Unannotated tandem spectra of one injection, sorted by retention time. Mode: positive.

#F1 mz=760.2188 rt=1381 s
147.0653 (41%) | 149.0445 (54%) | 184.0729 (25%) | 221.0838 (56%) | 225.0428 (19%) | 281.0504 (100%) | 282.0507 (38%) | 283.0475 (46%) | 299.0610 (42%) | 341.0170 (59%) | 342.0174 (28%) | 343.0148 (48%) | 355.0693 (27%) | 357.0668 (24%) | 359.0274 (22%) | 361.0255 (20%) | 415.0356 (24%) | 417.0337 (36%)

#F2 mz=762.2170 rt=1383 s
147.0652 (15%) | 149.0445 (21%) | 184.0729 (100%) | 221.0838 (17%) | 223.0796 (9%) | 281.0500 (21%) | 282.0506 (16%) | 283.0474 (29%) | 301.0580 (11%) | 341.0168 (10%) | 342.0161 (9%) | 343.0149 (23%) | 344.0148 (7%) | 345.0119 (7%) | 357.0670 (8%) | 361.0258 (10%) | 417.0340 (12%) | 419.0321 (7%)

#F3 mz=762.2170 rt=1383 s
184.0327 (62%) | 281.0339 (50%) | 282.0436 (44%) | 283.0264 (90%) | 284.0197 (24%) | 285.0269 (20%) | 343.0295 (23%) | 357.1476 (14%) | 417.0914 (12%) | 430.1151 (17%) | 431.1155 (52%) | 432.1263 (26%) | 433.1843 (40%) | 504.1718 (24%) | 505.1476 (100%) | 506.1588 (65%) | 507.1331 (100%) | 744.9510 (19%)

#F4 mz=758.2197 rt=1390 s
147.0654 (27%) | 149.0446 (35%) | 207.0319 (12%) | 221.0840 (42%) | 225.0424 (14%) | 239.0944 (8%) | 266.9988 (7%) | 281.0504 (100%) | 285.0087 (6%) | 299.0611 (36%) | 326.9648 (12%) | 341.0171 (68%) | 344.9756 (8%) | 355.0693 (36%) | 359.0277 (27%) | 415.0357 (45%) | 429.0877 (14%) | 475.0022 (5%)

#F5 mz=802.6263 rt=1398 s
184.0110 (100%) | 518.4998 (2%) | 640.6663 (30%) | 715.6304 (2%) | 784.7563 (20%)

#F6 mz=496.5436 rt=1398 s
240.2633 (39%) | 268.3045 (100%) | 296.2992 (54%) | 479.5723 (83%)

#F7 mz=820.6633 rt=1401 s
259.2176 (4%) | 276.2147 (5%) | 382.3590 (3%) | 478.4481 (6%) | 628.6992 (3%) | 640.6610 (100%) | 642.6731 (14%) | 658.6378 (32%) | 802.7732 (10%)

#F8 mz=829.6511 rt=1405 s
124.9996 (2%) | 184.0728 (100%) | 185.0763 (10%) | 411.3607 (7%) | 429.3712 (9%) | 517.2578 (8%) | 534.2613 (7%) | 535.2690 (19%) | 550.2571 (3%) | 551.2644 (14%) | 801.5677 (3%) | 811.5483 (2%)

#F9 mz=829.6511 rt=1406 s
184.0430 (10%) | 411.3984 (84%) | 429.3838 (100%) | 517.3363 (7%) | 534.2953 (7%) | 535.3349 (20%) | 536.3708 (5%) | 547.4695 (2%) | 551.3497 (18%) | 565.5662 (3%) | 667.7293 (3%) | 783.7390 (2%) | 793.7795 (4%) | 799.7048 (2%) | 801.9218 (3%) | 802.8126 (3%) | 811.7048 (40%) | 812.7435 (8%)

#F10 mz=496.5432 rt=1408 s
240.2491 (10%) | 268.2719 (28%) | 269.2637 (6%) | 296.3637 (15%) | 440.3618 (8%) | 478.5709 (100%)

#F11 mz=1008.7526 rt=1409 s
563.6664 (2%) | 676.7138 (5%) | 730.4559 (2%) | 741.1135 (2%) | 790.9434 (2%) | 808.8865 (8%) | 896.4874 (2%) | 950.8856 (4%) | 963.0529 (3%) | 965.0179 (4%) | 972.8552 (11%) | 973.5272 (3%) | 980.9583 (3%) | 990.8556 (100%) | 992.0403 (7%)

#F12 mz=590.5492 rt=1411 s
95.0850 (9%) | 97.1007 (5%) | 109.1008 (8%) | 111.1164 (3%) | 121.1007 (2%) | 123.1165 (5%) | 135.1164 (3%) | 235.2416 (4%) | 270.2785 (6%) | 293.2830 (3%) | 302.2838 (4%) | 303.2674 (4%) | 309.2780 (38%) | 320.2942 (36%) | 321.2780 (21%) | 338.3047 (100%) | 572.5369 (22%) | 590.5424 (64%)

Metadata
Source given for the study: soil microbial community
Acquired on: LTQ Orbitrap Velos Pro
Sample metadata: method: LC-MS/MS positive mode, reversed-phase lipidomics; material: arid grassland soil; treatment: dry soil, no rewetting; time: 0 min after wet-up
Study: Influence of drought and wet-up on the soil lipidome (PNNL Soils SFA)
